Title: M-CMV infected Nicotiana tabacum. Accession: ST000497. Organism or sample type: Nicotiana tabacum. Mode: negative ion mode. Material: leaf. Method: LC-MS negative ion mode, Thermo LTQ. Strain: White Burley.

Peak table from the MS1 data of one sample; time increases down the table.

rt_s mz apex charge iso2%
188 453.2 5.5e2 - -
189 254.4 2.4e3 - -
189 132.1 1.8e3 - -
189 335.2 2.6e3 1 -
189 481.3 2.2e3 - -
189 300.3 1.6e3 - -
189 393.2 1.5e3 1 -
189 515.1 1.0e3 - -
189 632.0 9.4e2 1 -
189 361.3 8.6e2 - -
189 342.0 7.7e2 - -
189 319.5 7.2e2 - -
190 425.2 1.3e3 - -
190 428.3 9.8e2 - -
190 514.5 8.8e2 - -
190 371.4 8.1e2 - -
190 426.3 7.5e2 - -
190 594.9 5.0e2 - -
190 754.1 5.5e3 1 -
190 752.1 5.2e3 1 -
190 511.0 4.7e3 1 -
190 506.9 4.1e3 1 -
190 998.8 3.9e3 - -
190 327.3 3.6e3 - -
190 756.1 2.9e3 - -
190 287.7 2.8e3 - -
190 996.8 2.8e3 - -
190 289.9 2.4e3 - -
190 280.1 2.3e3 - -
190 764.1 2.3e3 1 -
190 750.2 1.6e3 1 -
190 305.0 1.6e3 - -
190 527.0 1.4e3 - -
190 289.0 1.1e3 - -
190 540.8 9.5e2 - -
190 673.4 9.4e2 1 -
190 525.8 7.9e2 - -
190 303.2 6.7e2 - -
190 567.2 5.8e2 - -
190 586.3 5.7e2 - -
190 419.3 5.3e2 - -
190 615.6 5.2e2 - -
191 507.1 5.2e3 1 -
191 777.9 3.1e3 1 -
191 429.1 2.1e3 1 -
191 770.0 2.0e3 1 -
191 521.2 1.8e3 1 -
191 278.0 1.7e3 - -
191 442.4 1.6e3 - -
191 313.9 1.5e3 - -
191 768.1 1.4e3 - -
191 524.9 1.1e3 - -
191 307.0 1.1e3 1 -
191 709.4 1.0e3 - -
191 767.2 1.0e3 - -
191 301.4 9.6e2 - -
191 306.0 8.6e2 - -
191 469.1 7.1e2 - -
191 427.3 6.7e2 - -
191 529.6 5.9e2 - -
191 409.7 5.3e2 - -
191 779.9 3.6e3 1 10
191 279.3 1.4e3 - -
191 316.0 1.3e3 - -
191 654.1 1.1e3 - -
191 411.2 1.1e3 - -
191 543.3 1.1e3 - -
191 656.1 9.7e2 - -
191 317.1 9.4e2 - -
191 655.2 9.3e2 - -
191 443.4 9.2e2 - -
191 412.4 8.8e2 - -
191 627.1 5.1e2 - -
191 304.4 5.0e2 - -
192 723.2 1.2e3 - -
192 317.4 1.1e3 - -
192 311.2 8.6e2 - -
192 726.4 6.6e2 - -
192 472.8 6.3e2 - -
192 410.3 5.9e2 - -
192 302.1 5.4e2 - -
192 839.3 5.2e2 - -
192 96.2 1.4e3 - -
192 405.2 8.9e2 1 -
192 537.3 5.9e2 - -
193 313.2 8.6e2 - -
193 534.4 7.3e2 - -
193 686.1 5.7e2 - -
193 476.2 5.5e2 - -
193 616.5 5.2e2 1 -
193 275.2 1.9e3 - -
193 444.3 1.1e3 - -
193 467.3 1.1e3 1 -
193 178.2 9.6e2 - -
193 647.4 6.5e2 - -
193 259.0 6.3e2 - -
193 438.3 6.3e2 - -
193 466.4 5.5e2 - -
194 376.2 7.7e2 - -
194 423.2 6.8e2 - -
194 509.4 5.7e2 - -
194 462.1 5.7e2 - -
194 693.2 1.4e3 1 24
194 365.3 1.1e3 - -
194 120.1 9.7e2 - -
194 571.2 7.8e2 - -
194 573.4 5.5e2 - -
194 485.2 5.4e2 - -
195 315.1 2.6e3 - -
195 598.1 2.0e3 1 19
195 238.1 8.0e2 - -
195 272.3 5.4e2 - -
195 720.4 5.3e2 - -
195 278.3 5.2e2 - -
195 373.3 8.9e2 - -
195 523.1 8.3e2 - -
195 575.1 6.0e2 - -
195 615.3 5.6e2 - -
195 855.5 5.6e2 1 -
195 524.2 5.0e2 - -
196 413.2 2.0e3 1 -
196 732.1 1.1e3 - -
196 289.2 5.6e2 - -
196 347.2 1.4e3 - -
196 557.2 7.5e2 - -
196 356.7 7.0e2 - -
196 670.3 6.6e2 - -
196 377.2 5.4e2 - -
197 534.5 1.5e3 - -
197 579.3 7.4e2 - -
197 573.2 6.3e2 - -
197 348.3 6.2e2 - -
197 907.1 5.9e2 - -
197 549.2 5.2e2 - -
197 126.1 1.4e3 - -
197 285.1 8.7e2 - -
197 317.8 7.0e2 - -
197 363.2 6.7e2 - -
197 367.2 6.5e2 - -
197 730.5 6.2e2 - -
198 353.1 6.4e2 - -
198 502.1 6.1e2 - -
198 475.1 7.1e2 - -
198 339.1 6.5e2 - -
198 577.1 5.0e2 - -
199 429.1 2.2e3 1 -
199 480.3 6.4e2 - -
199 391.2 6.3e2 - -
199 523.4 5.5e2 - -
199 518.7 5.4e2 - -
199 521.1 4.8e3 - -
199 415.3 2.6e3 1 -
199 837.4 1.1e3 - -
199 479.2 1.1e3 - -
199 470.1 9.3e2 - -
199 457.3 7.7e2 - -
199 319.7 5.7e2 - -
199 540.1 5.2e2 - -
200 803.1 2.7e3 1 18
200 421.3 1.1e3 - -
200 681.0 8.3e2 - -
200 401.1 7.8e2 - -
200 476.3 5.5e2 - -
201 293.0 6.3e2 - -
201 604.4 6.3e2 - -
201 686.4 5.3e2 - -
201 460.6 5.2e2 - -
201 742.2 5.1e2 - -
201 821.3 5.0e3 1 16
201 717.2 8.6e2 - -
201 400.3 6.0e2 - -
201 351.0 5.5e2 - -
202 208.2 4.5e3 - -
202 265.2 1.1e3 - -
202 439.3 8.1e2 - -
202 441.3 7.8e2 - -
202 550.4 6.0e2 - -
202 709.4 5.7e2 - -
202 197.1 2.1e3 - -
202 559.3 1.1e3 - -
202 322.1 9.0e2 - -
202 82.2 6.0e2 - -
203 431.1 4.0e3 1 -
203 249.1 2.2e3 - -
203 447.2 1.5e3 1 -
203 192.3 8.4e2 - -
203 428.2 6.1e2 - -
203 718.4 5.2e2 - -
203 520.1 5.2e2 - -
203 507.4 6.2e2 - -
204 240.1 3.1e3 - -
204 370.2 5.3e2 - -
204 296.4 5.1e2 - -
204 403.4 5.0e2 - -
204 300.2 4.3e3 1 -
204 223.0 1.2e3 - -
204 178.2 1.2e3 - -
204 345.3 8.6e2 - -
204 379.2 6.3e2 - -
204 420.3 5.4e2 - -
205 267.1 9.6e2 - -
205 280.5 6.7e2 - -
205 488.3 5.3e2 - -
206 160.4 2.1e3 - -
206 921.2 1.4e3 1 -
206 531.3 9.3e2 1 -
206 176.2 6.8e2 - -
206 342.2 5.2e2 - -
206 243.0 4.0e3 - -
206 245.0 3.4e3 - -
206 517.2 1.3e3 - -
206 263.2 8.7e2 - -
206 272.5 8.1e2 - -
206 220.1 7.4e2 - -
206 532.5 5.9e2 - -
207 319.5 6.9e2 - -
207 478.9 5.7e2 - -
207 837.3 4.2e3 1 23
207 343.2 3.9e3 1 -
207 311.2 1.7e3 - -
207 393.1 1.3e3 1 -
207 569.3 1.0e3 - -
207 457.2 6.6e2 - -
207 598.3 6.2e2 - -
207 624.0 5.6e2 - -
207 369.2 5.4e2 - -
207 553.2 5.3e2 - -
208 411.0 4.7e3 1 -
208 402.1 1.3e3 - -
208 454.3 1.3e3 - -
208 317.3 1.1e3 - -
208 404.2 6.2e2 - -
208 408.9 5.9e2 - -
208 523.3 5.4e2 - -
208 222.1 5.2e2 - -
208 252.0 1.8e3 - -
208 338.2 6.5e2 - -
208 512.7 5.3e2 - -
209 142.2 4.0e3 - -
209 315.3 1.4e3 - -
209 417.3 1.1e3 - -
209 334.5 5.7e2 - -
209 575.3 5.4e2 - -
209 502.0 5.3e2 - -
209 444.3 1.8e3 - -
209 514.2 1.0e3 - -
209 357.0 8.3e2 - -
209 425.0 6.1e2 - -
209 627.5 6.0e2 - -
210 519.2 5.0e3 1 18
210 560.5 8.3e2 - -
210 388.8 7.4e2 - -
210 759.8 5.9e2 - -
210 562.0 5.3e2 - -
210 390.2 5.3e2 - -
210 354.9 3.7e3 - -
210 307.1 1.4e3 1 -
210 337.1 1.3e3 - -
210 603.0 1.3e3 - -
210 601.0 1.3e3 1 -
210 365.3 9.2e2 - -
210 840.8 6.5e2 - -
210 558.3 6.1e2 - -
210 287.1 5.7e2 - -
210 501.1 5.0e2 - -
210 657.1 5.0e2 - -
211 96.3 1.7e3 - -
211 549.3 1.3e3 1 -
211 684.3 7.2e2 - -
211 578.4 6.8e2 - -
211 453.3 5.9e2 - -
211 366.3 5.5e2 - -
211 458.4 5.3e2 - -
211 525.5 5.2e2 - -
211 517.3 4.0e3 1 -
211 625.2 1.9e3 1 -
211 456.3 1.1e3 - -
211 505.4 8.8e2 - -
211 626.1 8.8e2 - -
211 452.3 8.1e2 - -
212 154.1 1.5e3 - -
212 647.3 1.1e3 - -
212 231.0 1.0e3 - -
212 282.3 7.0e2 - -
212 557.4 6.6e2 - -
212 715.2 5.0e2 - -
212 697.4 5.7e2 - -
212 474.4 5.6e2 - -
212 554.2 5.2e2 - -
212 929.8 5.1e2 - -
213 144.2 2.4e3 - -
213 217.2 1.1e3 - -
213 328.3 9.2e2 - -
213 363.1 8.5e2 - -
213 577.3 7.7e2 - -
213 632.5 6.0e2 - -
213 599.2 6.0e2 - -
213 324.3 5.4e2 - -
213 722.6 5.3e2 - -
213 645.3 5.2e2 - -
213 570.2 5.1e2 - -
213 238.9 1.9e3 - -
213 490.5 7.8e2 - -
213 314.2 7.7e2 - -
213 686.6 5.5e2 - -
213 528.8 5.4e2 - -
213 536.2 5.3e2 - -
213 377.2 5.2e2 - -
213 615.4 5.0e2 - -
214 195.1 1.1e3 - -
214 573.4 1.9e3 1 -
214 286.3 1.6e3 - -
214 435.2 1.5e3 - -
214 241.1 1.5e3 - -
214 436.3 7.9e2 - -
214 258.9 6.2e2 - -
214 470.3 6.1e2 - -
215 169.0 4.3e3 - -
215 215.2 3.0e3 - -
215 189.1 2.9e3 - -
215 507.5 1.7e3 1 -
215 190.2 9.7e2 - -
215 442.3 9.1e2 - -
215 160.2 7.1e2 - -
215 356.5 6.8e2 - -
215 514.7 6.5e2 - -
215 510.5 6.3e2 - -
215 506.3 5.2e2 - -
215 522.3 1.0e3 - -
215 500.4 1.0e3 - -
215 415.2 9.9e2 - -
215 584.9 8.5e2 - -
215 340.4 7.3e2 - -
215 523.6 7.0e2 1 -
215 403.1 5.8e2 - -
215 529.4 5.5e2 - -
215 380.3 5.4e2 - -
215 439.2 5.1e2 - -
216 608.4 1.6e3 1 -
216 623.3 1.2e3 1 -
216 423.2 8.3e2 - -
216 383.2 7.5e2 - -
216 399.2 7.4e2 - -
216 473.3 6.2e2 - -
216 676.6 6.0e2 - -
216 541.3 5.5e2 - -
216 587.4 5.1e2 - -
216 835.4 3.1e3 1 -
216 422.2 1.4e3 - -
216 723.1 6.8e2 - -
216 424.3 6.6e2 - -
216 564.4 5.9e2 - -
216 714.8 5.9e2 - -
216 374.1 5.7e2 - -
216 351.3 5.1e2 - -
217 600.7 9.7e2 - -
217 400.4 7.3e2 - -
217 438.3 6.5e2 - -
217 984.3 6.0e2 - -
217 517.3 1.3e3 - -
217 479.2 9.2e2 - -
217 511.4 8.5e2 - -
217 535.2 7.7e2 - -
217 593.5 6.0e2 - -
217 364.3 5.8e2 - -
218 453.5 7.2e2 - -
218 515.2 6.8e2 - -
218 455.2 5.6e2 - -
218 512.3 5.5e2 - -
218 215.2 5.5e3 1 -
218 413.2 4.2e3 1 -
218 228.2 4.1e3 - -
218 494.1 1.7e3 1 -
218 315.2 1.4e3 - -
218 542.4 1.3e3 - -
218 379.3 8.9e2 - -
218 393.3 8.6e2 - -
218 453.3 8.2e2 - -
218 557.1 6.2e2 - -
219 461.4 2.9e3 1 -
219 444.4 1.7e3 1 -
219 514.5 1.4e3 - -
219 371.2 1.4e3 - -
219 331.2 1.3e3 - -
219 601.1 1.2e3 1 -
219 629.7 5.4e2 - -
219 579.2 5.3e2 - -
219 843.2 3.1e3 1 23
219 698.3 2.2e3 - -
219 471.3 1.6e3 - -
219 542.9 1.4e3 1 -
219 513.2 9.5e2 - -
219 178.2 8.4e2 - -
219 638.9 6.6e2 - -
219 720.3 5.9e2 - -
219 544.2 5.5e2 - -
219 360.8 5.3e2 - -
220 598.1 9.5e2 - -
220 312.8 7.3e2 - -
220 869.5 5.1e2 - -
